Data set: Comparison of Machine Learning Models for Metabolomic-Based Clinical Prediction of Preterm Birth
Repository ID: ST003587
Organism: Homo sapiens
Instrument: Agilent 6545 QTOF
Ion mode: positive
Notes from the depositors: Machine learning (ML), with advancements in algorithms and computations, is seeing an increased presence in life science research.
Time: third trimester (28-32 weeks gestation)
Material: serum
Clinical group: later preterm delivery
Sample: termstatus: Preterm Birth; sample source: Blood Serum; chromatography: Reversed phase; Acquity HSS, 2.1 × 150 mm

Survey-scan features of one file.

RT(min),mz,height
10.35,198.601,5.5e2
10.35,259.631,5.4e2
10.35,658.919,5.3e2
10.35,101.071,3.8e2
10.36,178.088,1.4e3
10.36,157.575,3.4e2
10.37,194.593,1.1e3
10.37,110.008,3.3e2
10.37,331.187,1.4e3
10.38,438.296,8.8e2
10.38,658.417,7.4e2
10.38,542.346,5.2e2
10.38,460.277,3.0e2
10.38,425.274,3.0e2
10.38,160.954,2.7e2
10.38,399.173,3.0e2
10.39,126.964,3.6e2
10.40,519.832,1.4e3
10.40,285.152,1.0e3
10.40,409.265,3.5e2
10.40,569.297,3.0e2
10.40,214.917,2.7e2
10.40,402.258,1.6e3
10.40,365.135,1.1e3
10.40,249.183,4.9e2
10.40,508.338,4.4e2
10.40,637.407,3.7e2
10.40,524.657,3.7e2
10.40,513.340,3.5e2
10.41,781.526,1.1e3
10.41,531.351,9.9e2
10.41,412.319,3.3e2
10.41,167.012,2.5e2
10.42,489.338,4.4e2
10.42,548.378,4.0e2
10.42,263.198,1.1e3
10.42,508.841,2.6e2
10.43,92.006,4.9e2
10.43,247.226,4.1e2
10.43,633.927,3.8e2
10.43,636.404,1.0e3
10.43,117.960,3.4e2
10.44,445.312,6.5e2
10.44,782.529,4.6e2
10.44,545.339,1.5e3
10.44,516.853,8.3e2
10.45,289.641,9.2e2
10.45,290.638,6.0e2
10.45,100.075,3.4e2
10.45,401.286,1.3e3
10.45,402.759,5.7e2
10.45,629.313,3.5e2
10.45,250.177,3.0e2
10.46,623.296,3.3e2
10.46,104.106,5.8e2
10.47,520.334,5.9e2
10.47,606.306,4.4e2
10.47,101.070,3.1e2
10.47,612.322,2.9e2
10.47,140.995,2.8e2
10.48,298.345,4.3e2
10.48,85.941,2.8e2
10.49,494.840,8.9e2
10.49,482.358,6.0e2
10.49,480.343,5.1e2
10.49,476.319,6.5e2
10.50,459.294,8.9e2
10.50,504.348,5.5e2
10.50,615.394,4.0e2
10.50,299.161,3.3e2
10.50,249.124,8.9e2
10.50,397.197,4.8e2
10.50,486.326,3.8e2
10.51,497.819,1.4e3
10.52,547.379,7.0e2
10.52,495.306,3.9e2
10.53,611.913,4.5e2
10.53,70.494,3.2e2
10.53,214.917,2.6e2
10.54,614.893,8.7e2
10.54,283.187,4.1e2
10.54,510.316,2.7e2
10.54,167.013,2.6e2
10.54,548.382,2.4e2
10.56,737.500,1.3e3
10.57,612.415,2.6e2
10.58,380.244,4.0e2
10.59,397.197,6.3e2
10.59,480.631,4.2e2
10.59,145.954,3.3e2
10.60,154.966,2.8e2
10.60,476.308,5.7e2
10.61,592.378,1.5e3
10.61,160.950,3.7e2
10.62,589.900,5.4e2
10.62,472.827,7.5e2
10.62,317.207,4.4e2
10.63,78.999,4.7e2
10.64,592.879,1.0e3
10.64,236.163,4.9e2
